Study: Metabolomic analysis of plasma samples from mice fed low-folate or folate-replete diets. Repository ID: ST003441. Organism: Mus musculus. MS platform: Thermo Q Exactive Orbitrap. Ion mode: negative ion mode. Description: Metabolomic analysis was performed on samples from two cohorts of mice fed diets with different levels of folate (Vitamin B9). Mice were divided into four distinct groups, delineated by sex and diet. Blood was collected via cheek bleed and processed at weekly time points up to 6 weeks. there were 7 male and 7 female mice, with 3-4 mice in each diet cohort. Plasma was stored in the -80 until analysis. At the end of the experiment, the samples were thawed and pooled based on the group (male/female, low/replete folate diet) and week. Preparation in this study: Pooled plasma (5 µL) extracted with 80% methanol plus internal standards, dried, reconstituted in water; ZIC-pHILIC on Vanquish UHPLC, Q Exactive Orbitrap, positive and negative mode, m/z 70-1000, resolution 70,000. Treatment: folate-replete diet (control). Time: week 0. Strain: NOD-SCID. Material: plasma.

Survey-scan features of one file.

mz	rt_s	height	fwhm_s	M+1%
202.073	594	6.0e4	13	-
201.077	594	6.0e4	77	-
337.079	594	5.9e4	18	-
277.145	594	5.1e4	74	-
342.141	594	5.0e4	12	-
136.992	594	5.0e4	90	-
127.040	594	4.3e4	99	-
371.099	594	4.2e4	8	-
195.906	594	3.7e4	70	-
327.110	594	3.7e4	9	-
213.187	594	3.5e4	15	-
818.856	594	3.5e4	11	-
337.064	594	3.2e4	7	-
343.124	595	2.7e5	9	-
102.056	595	2.6e5	11	-
349.138	595	1.8e5	8	-
205.833	595	1.7e5	120	-
321.096	595	9.0e4	8	-
326.026	595	6.2e4	12	-
321.142	595	4.1e4	6	-
151.063	595	4.0e4	11	-
343.078	595	3.9e4	7	-
562.184	595	3.5e4	5	-
516.205	595	3.3e4	14	-
199.062	595	3.1e4	58	-
247.094	596	3.2e5	11	13
257.126	596	1.5e5	12	-
365.106	596	1.4e5	11	-
371.120	596	9.6e4	8	-
212.045	596	9.2e4	12	-
132.080	596	7.2e4	11	-
213.100	596	5.7e4	9	-
299.104	596	5.7e4	13	-
356.041	596	5.4e4	12	-
178.060	596	5.2e4	13	-
152.067	596	4.7e4	8	-
184.002	596	4.4e4	11	-
153.093	596	3.7e4	71	-
273.992	596	3.6e4	12	-
357.135	596	3.3e4	6	-
